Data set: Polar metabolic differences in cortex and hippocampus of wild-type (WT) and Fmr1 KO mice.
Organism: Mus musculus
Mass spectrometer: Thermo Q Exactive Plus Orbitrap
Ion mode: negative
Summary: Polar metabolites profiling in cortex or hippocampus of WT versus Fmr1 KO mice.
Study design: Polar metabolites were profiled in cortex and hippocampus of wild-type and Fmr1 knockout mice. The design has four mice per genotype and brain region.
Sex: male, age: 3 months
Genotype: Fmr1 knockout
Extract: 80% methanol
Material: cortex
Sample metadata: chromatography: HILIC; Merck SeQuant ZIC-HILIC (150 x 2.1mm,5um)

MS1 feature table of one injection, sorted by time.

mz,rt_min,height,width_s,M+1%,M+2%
225.089,0.04,1.1e5,3,-,-
237.089,0.04,9.7e4,3,-,-
228.089,0.04,9.0e4,3,-,-
239.105,0.04,7.6e4,3,-,-
224.094,0.04,6.2e4,3,-,-
243.100,0.04,6.2e4,3,-,-
255.100,0.04,5.8e4,3,-,-
241.084,0.04,5.4e4,3,-,-
114.933,0.06,4.8e4,26,-,-
121.028,0.11,2.4e5,10,-,-
143.107,0.30,2.4e5,20,-,-
130.040,0.33,3.1e5,26,7,-
136.051,0.33,2.6e5,4,-,-
150.066,0.33,2.2e5,16,-,-
124.050,0.33,1.8e5,12,-,-
138.066,0.33,1.1e5,7,-,-
134.071,0.33,9.7e4,13,-,-
156.056,0.33,7.0e4,29,-,-
138.030,0.33,6.7e4,6,-,-
89.013,0.33,6.0e4,16,-,-
188.057,0.33,5.0e4,13,-,-
169.051,0.33,4.7e4,6,-,-
158.035,0.33,4.1e4,12,-,-
159.030,0.33,3.8e4,18,-,-
148.062,0.33,3.7e4,10,-,-
155.035,0.33,3.7e4,9,-,-
158.054,0.33,3.7e4,6,-,-
177.041,0.33,3.3e4,6,-,-
115.075,0.35,2.1e5,12,-,-
121.040,0.47,1.5e5,10,-,-
121.028,0.50,2.4e5,20,-,-
91.029,0.55,3.0e5,6,-,-
124.050,0.55,1.4e5,13,-,-
138.066,0.55,7.8e4,15,-,-
94.003,0.55,3.2e4,23,-,-
150.066,0.57,1.6e5,9,-,-
176.082,0.57,4.3e4,25,-,-
214.073,0.59,5.2e4,16,-,-
191.057,0.59,4.4e4,22,-,-
115.075,0.64,2.2e5,22,-,-
143.107,0.72,2.4e5,9,-,-
128.034,0.74,1.8e5,12,-,-
91.029,0.77,3.4e5,15,-,-
105.045,0.79,2.8e5,23,-,-
150.066,0.79,1.8e5,22,-,-
122.035,0.79,1.6e5,19,-,-
183.067,0.79,1.1e5,12,-,-
216.089,0.79,9.0e4,12,-,-
225.089,0.79,7.8e4,4,-,-
214.073,0.79,7.1e4,6,-,-
174.078,0.79,6.8e4,13,-,-
156.056,0.79,6.1e4,15,-,-
174.066,0.79,6.0e4,13,-,-
243.100,0.79,5.3e4,4,-,-
160.062,0.79,5.3e4,9,-,-
237.089,0.79,5.3e4,4,5,-
142.040,0.79,5.2e4,6,-,-
155.035,0.79,4.8e4,6,-,-
199.073,0.79,4.8e4,10,-,-
241.084,0.79,4.4e4,3,-,-
230.104,0.79,4.3e4,5,-,-
228.089,0.79,4.3e4,4,-,-
115.029,0.79,4.2e4,10,-,-
239.105,0.79,4.0e4,4,-,-
162.030,0.79,3.8e4,35,-,-
146.054,0.79,3.8e4,12,-,-
227.105,0.79,3.7e4,5,-,-
240.089,0.79,3.3e4,3,-,-
91.029,0.84,3.6e5,15,-,-
82.040,0.84,1.9e5,20,-,-
124.050,0.84,1.3e5,10,-,-
151.062,0.84,3.9e4,9,-,-
82.028,0.86,2.3e5,12,-,-
212.094,0.86,4.3e4,6,-,-
158.035,0.86,3.2e4,15,-,-
133.991,0.89,3.3e4,69,-,-
90.008,0.91,2.4e5,47,-,-
143.107,0.91,2.2e5,9,-,-
128.034,0.98,2.3e5,15,-,-
88.039,1.01,1.5e5,9,-,-
143.107,1.06,2.4e5,10,-,-
83.024,1.08,3.5e5,4,-,-
116.927,1.11,2.0e5,10,-,-
121.028,1.15,2.5e5,85,-,-
88.039,1.15,1.6e5,10,-,-
110.975,1.20,4.1e4,54,-,-
105.045,1.23,2.1e5,16,-,-
212.094,1.23,4.4e4,16,-,-
174.078,1.23,3.5e4,15,-,-
143.107,1.25,2.3e5,9,-,-
203.093,1.25,4.5e4,17,-,-
232.925,1.25,4.4e4,32,-,-
214.073,1.25,4.0e4,12,-,-
152.046,1.30,5.5e4,53,-,-
188.093,1.30,3.4e4,7,-,-
100.984,1.30,3.3e4,23,-,-
134.046,1.35,6.6e4,49,-,-
822.542,1.40,3.9e5,17,47,-
832.515,1.40,1.1e5,10,-,-
804.531,1.40,1.1e5,14,49,-
465.305,1.40,6.6e4,8,34,-
721.504,1.40,5.5e4,9,-,-
856.511,1.40,3.6e4,7,-,-
840.570,1.40,3.5e4,6,-,-
416.255,1.40,3.3e4,10,-,-
883.536,1.42,3.7e5,14,50,-
760.515,1.42,3.6e5,10,50,64
810.531,1.42,3.0e5,12,46,-
888.625,1.42,2.9e5,16,60,-
747.518,1.42,2.8e5,16,46,17
786.530,1.42,2.6e5,12,45,-
393.769,1.42,2.4e5,12,-,-
92.727,1.42,1.8e5,10,-,-
778.516,1.42,1.4e5,14,45,-
833.521,1.42,1.3e5,10,-,-
882.528,1.42,9.9e4,9,-,-
98.396,1.42,9.1e4,12,-,-
764.522,1.42,8.8e4,13,48,-
92.839,1.42,8.3e4,9,-,-
850.573,1.42,6.0e4,13,44,-
809.514,1.42,5.8e4,10,-,-
881.520,1.42,4.9e4,12,-,-
92.726,1.42,4.5e4,9,-,-
769.504,1.42,4.2e4,6,-,-
808.511,1.42,3.8e4,7,-,-
123.901,1.42,3.7e4,25,-,-
878.500,1.42,3.6e4,6,66,-
820.527,1.42,3.4e4,6,-,-
880.613,1.42,3.3e4,6,-,-
746.514,1.45,2.8e5,13,-,-
131.035,1.45,2.7e5,13,-,-
82.028,1.45,2.5e5,35,-,-
92.024,1.45,2.5e5,9,-,-
148.051,1.45,2.5e5,29,-,-
105.045,1.45,2.4e5,14,-,-
130.040,1.45,2.4e5,19,-,-
134.035,1.45,2.3e5,30,-,-
136.051,1.45,2.3e5,26,-,-
150.066,1.45,2.2e5,28,-,-
838.563,1.45,1.9e5,13,60,-
147.067,1.45,1.7e5,22,-,-
379.753,1.45,1.5e5,12,54,-
392.761,1.45,1.5e5,9,40,-
138.066,1.45,1.4e5,6,-,-
124.050,1.45,1.3e5,39,-,-
172.062,1.45,1.1e5,22,-,-
404.761,1.45,1.0e5,10,61,-
149.046,1.45,9.6e4,26,-,-
200.094,1.45,7.4e4,10,-,-
772.529,1.45,7.3e4,10,66,-
415.753,1.45,7.0e4,7,-,-
738.508,1.45,7.0e4,12,60,-
560.336,1.45,6.8e4,12,33,-
158.046,1.45,6.4e4,7,-,-
868.570,1.45,5.5e4,10,-,-
216.089,1.45,5.0e4,10,-,-
163.075,1.45,4.8e4,10,-,-
200.057,1.45,4.6e4,7,-,-
120.019,1.45,4.2e4,28,-,-
370.279,1.45,3.9e4,19,-,-
909.550,1.45,3.8e4,10,-,-
94.003,1.45,3.6e4,9,-,-
564.537,1.45,3.0e5,9,44,7
562.521,1.45,1.5e5,7,33,-
223.028,1.45,1.4e5,21,-,-
546.321,1.45,1.2e5,13,32,6
394.270,1.45,1.1e5,12,-,-
418.777,1.45,9.9e4,10,57,-
285.222,1.45,7.3e4,9,28,-
297.047,1.45,4.1e4,22,-,-
842.557,1.47,1.6e5,10,53,-
722.513,1.47,1.0e5,13,-,-
866.555,1.47,8.2e4,13,54,-
313.079,1.47,6.7e4,19,12,11
184.062,1.47,6.4e4,12,-,-
183.067,1.47,6.1e4,10,-,-
690.905,1.47,5.6e4,13,96,-
201.077,1.47,5.5e4,12,-,-
294.651,1.47,4.8e4,17,61,-
149.009,1.47,4.7e4,14,-,-
421.226,1.47,4.4e4,13,25,-
813.549,1.47,3.9e4,10,-,-
89.013,1.47,3.7e4,26,-,-
362.714,1.47,3.7e4,10,46,-
196.062,1.47,3.5e4,22,-,-
518.289,1.47,3.4e4,17,29,-
794.555,1.49,3.8e5,36,47,-
770.925,1.49,3.4e5,11,-,-
774.544,1.49,2.0e5,16,51,21
750.546,1.49,1.2e5,17,-,-
870.588,1.49,9.2e4,10,48,-
802.943,1.49,7.9e4,7,-,-
742.540,1.49,5.7e4,12,-,-
497.242,1.49,5.3e4,12,81,-
716.523,1.49,5.0e4,16,-,-
468.239,1.49,4.9e4,16,-,-
477.226,1.49,4.3e4,9,-,-
733.905,1.49,4.2e4,6,-,-
114.935,1.49,3.6e4,13,-,-
674.485,1.50,5.6e4,35,32,-
482.254,1.52,2.4e5,18,-,-
85.772,1.52,8.8e4,7,-,-
213.089,1.52,7.5e4,26,-,-
748.931,1.52,5.2e4,6,-,-
699.498,1.52,4.5e4,32,-,-
904.620,1.52,3.2e4,12,-,-
771.425,1.54,3.0e5,9,-,-
890.639,1.54,2.0e5,17,58,-
878.604,1.54,1.7e5,23,67,29
785.950,1.54,1.1e5,10,-,-
862.611,1.54,1.1e5,16,-,-
802.439,1.54,8.5e4,10,-,-
757.917,1.54,7.6e4,11,-,-
85.827,1.54,6.9e4,11,-,-
419.257,1.54,4.3e4,29,25,-
778.575,1.54,3.4e4,7,-,-
673.482,1.55,1.1e5,33,-,-
411.241,1.55,7.3e4,23,-,-
427.322,1.55,5.1e4,23,-,-
283.251,1.55,4.9e4,17,-,-
647.466,1.55,4.5e4,33,-,-
269.249,1.57,1.9e5,31,-,-
952.497,1.57,1.3e5,9,92,-
937.475,1.57,1.1e5,10,86,-
906.636,1.57,1.1e5,16,57,-
390.269,1.57,1.0e5,17,-,-
557.300,1.57,1.0e5,18,30,-
353.200,1.57,8.7e4,20,-,-
836.452,1.57,8.3e4,6,65,-
388.253,1.57,6.7e4,21,-,-
468.741,1.57,4.8e4,12,-,-
397.226,1.57,4.5e4,26,-,-
254.249,1.57,3.3e4,3,-,-
362.237,1.57,2.3e5,18,-,-
309.174,1.57,1.1e5,17,-,-
279.164,1.57,6.9e4,16,-,-
933.506,1.59,3.7e5,14,-,-
410.237,1.59,2.4e5,23,-,-
924.483,1.59,1.9e5,13,93,-
945.505,1.59,1.6e5,14,-,-
612.655,1.59,1.2e5,10,-,-
934.003,1.59,1.0e5,14,-,-
620.661,1.59,9.2e4,10,123,-
117.018,1.59,4.9e4,7,-,-
309.280,1.59,3.8e4,13,-,-
334.206,1.59,3.7e4,9,-,-
531.273,1.59,2.2e5,16,28,-
555.273,1.59,1.3e5,19,33,-
482.756,1.59,1.3e5,17,7,-
328.236,1.59,5.8e4,22,-,-
484.277,1.59,5.1e4,17,-,-
307.195,1.59,3.4e4,26,-,-
918.559,1.61,2.6e5,11,-,-
509.289,1.61,2.4e5,17,30,-
910.477,1.61,2.3e5,11,40,-
298.156,1.61,2.1e5,13,9,-
103.557,1.61,2.0e5,11,-,-
103.501,1.61,2.0e5,11,-,-
229.498,1.61,2.0e5,10,-,-
229.372,1.61,1.9e5,11,-,-
297.243,1.61,1.8e5,26,-,-
239.059,1.61,1.6e5,24,-,-
610.645,1.61,1.4e5,10,119,-
340.203,1.61,1.4e5,28,-,-
153.991,1.61,1.2e5,11,-,-
229.623,1.61,1.1e5,13,-,-
958.516,1.61,1.1e5,13,-,-
103.613,1.61,9.6e4,11,-,-
522.237,1.61,9.3e4,11,41,-
786.451,1.61,8.9e4,22,-,-
745.698,1.61,8.8e4,9,88,-
295.228,1.61,7.4e4,17,-,-
229.309,1.61,6.7e4,11,-,-
323.169,1.61,6.5e4,9,-,-
103.555,1.61,6.4e4,11,-,-
320.231,1.61,6.2e4,13,-,-
307.158,1.61,6.2e4,15,-,-
697.357,1.61,5.5e4,13,-,-
152.995,1.61,5.4e4,29,-,-
507.273,1.61,4.7e4,17,30,-
481.259,1.61,4.4e4,16,-,-
679.010,1.61,3.7e4,10,-,-
272.231,1.61,3.7e4,16,-,-
337.133,1.62,1.1e5,14,-,-
299.149,1.62,5.7e4,17,-,-
590.311,1.62,5.6e4,26,-,-
407.257,1.62,5.4e4,19,42,-
511.305,1.62,4.5e4,23,-,-
270.252,1.62,3.8e4,30,-,-
277.185,1.62,3.7e4,16,-,-
736.356,1.64,2.8e5,11,113,-
524.300,1.64,2.8e5,26,27,-
327.233,1.64,2.1e5,19,-,-
928.468,1.64,2.0e5,19,68,-
926.988,1.64,1.8e5,13,-,-
279.233,1.64,1.5e5,21,-,-
299.259,1.64,1.3e5,20,-,-
918.888,1.64,1.2e5,9,-,-
946.516,1.64,8.5e4,16,-,-
144.056,1.64,6.4e4,7,-,-
175.062,1.64,6.3e4,6,-,-
235.170,1.64,6.2e4,22,-,-
796.561,1.64,5.1e4,22,-,-
309.153,1.64,4.5e4,14,-,-
137.035,1.64,4.4e4,7,-,-
342.265,1.64,4.3e4,19,-,-
483.258,1.64,4.1e4,19,-,-
612.989,1.64,3.7e4,11,-,-
291.200,1.64,3.2e4,16,-,-
483.273,1.64,1.9e5,14,-,-
608.321,1.64,7.0e4,26,-,-
254.221,1.64,6.3e4,21,-,-
255.251,1.64,3.8e4,9,-,-
295.137,1.64,3.5e4,13,-,-
241.217,1.66,2.7e5,28,23,-
927.487,1.66,1.0e5,13,-,-
311.296,1.66,7.3e4,22,-,-
185.117,1.66,4.6e4,10,-,-
97.149,1.66,4.2e4,13,-,-
298.247,1.66,3.8e4,22,-,-
283.228,1.66,3.6e4,14,-,-
248.080,1.67,1.8e5,15,-,-
311.654,1.67,4.2e4,19,-,-
253.217,1.68,3.3e5,19,-,-
643.289,1.68,1.6e5,20,36,-
910.976,1.68,1.5e5,13,-,-
792.541,1.68,9.5e4,6,-,-
80.300,1.68,8.1e4,6,-,-
320.190,1.68,6.9e4,12,-,-
311.223,1.68,5.7e4,24,-,-
280.200,1.68,5.5e4,13,-,-
284.223,1.68,5.3e4,14,-,-
280.236,1.68,5.2e4,10,-,-
378.167,1.68,3.7e4,7,-,-
300.263,1.68,3.4e4,19,-,-
109.378,1.68,3.4e4,6,-,-
319.228,1.69,1.8e5,16,-,-
255.247,1.69,7.8e4,20,-,-
523.288,1.69,6.0e4,24,-,-
602.329,1.69,5.4e4,32,-,-
255.215,1.69,4.0e4,14,-,-
585.305,1.69,3.7e4,23,-,-
599.271,1.69,3.3e4,23,-,-
257.240,1.71,2.0e5,20,5,-
737.023,1.71,1.6e5,13,-,-
271.228,1.71,1.4e5,15,-,-
737.361,1.71,9.8e4,14,-,-
236.105,1.71,6.5e4,18,-,-
299.202,1.71,6.4e4,14,30,-
252.073,1.71,6.2e4,10,-,-
248.582,1.71,5.8e4,19,-,-
270.216,1.71,5.2e4,22,-,-
906.635,1.71,4.5e4,6,-,-
261.646,1.71,4.4e4,17,-,-
255.197,1.71,3.7e4,17,-,-
249.149,1.71,6.2e4,13,-,-
223.170,1.71,3.6e4,13,-,-
227.165,1.71,3.5e4,13,-,-
601.327,1.73,3.2e5,23,-,-
279.197,1.73,2.2e5,13,-,-
598.309,1.73,2.2e5,29,-,-
522.284,1.73,2.1e5,24,-,-
791.590,1.73,9.3e4,30,49,-
225.186,1.73,7.7e4,16,-,-
197.154,1.73,7.0e4,14,-,-
241.072,1.73,6.8e4,10,-,-
236.096,1.73,6.4e4,6,-,-
363.241,1.73,4.7e4,22,-,-
239.165,1.73,4.3e4,16,-,-
335.223,1.74,9.5e4,16,-,-
375.218,1.74,3.6e4,14,-,-
624.316,1.74,3.6e4,27,-,-
269.139,1.76,2.7e5,10,21,-
213.185,1.76,2.0e5,17,-,-
480.310,1.76,1.4e5,27,-,-
452.278,1.76,1.3e5,22,30,-
524.279,1.76,1.0e5,26,-,-
80.300,1.76,1.0e5,6,-,-
500.278,1.76,9.3e4,24,29,-
929.475,1.76,8.2e4,16,-,-
243.196,1.76,7.1e4,13,-,-
209.118,1.76,5.7e4,13,-,-
450.207,1.76,5.6e4,10,-,-
215.165,1.76,4.4e4,14,-,-
436.283,1.76,3.6e4,20,-,-
290.187,1.76,3.4e4,17,-,-
582.342,1.76,1.0e5,22,27,-
274.112,1.76,7.6e4,7,-,-
544.268,1.76,6.2e4,23,31,-
437.267,1.76,4.1e4,32,-,-
560.287,1.76,4.0e4,14,-,-
185.154,1.78,3.4e5,12,-,-
352.221,1.78,3.2e5,12,9,-
334.211,1.78,1.4e5,12,18,-
80.263,1.78,1.2e5,11,-,-
822.583,1.78,1.1e5,35,-,-
213.149,1.78,8.0e4,16,-,-
848.605,1.78,7.8e4,32,-,-
101.023,1.78,7.0e4,20,-,-
313.238,1.78,5.6e4,21,-,-
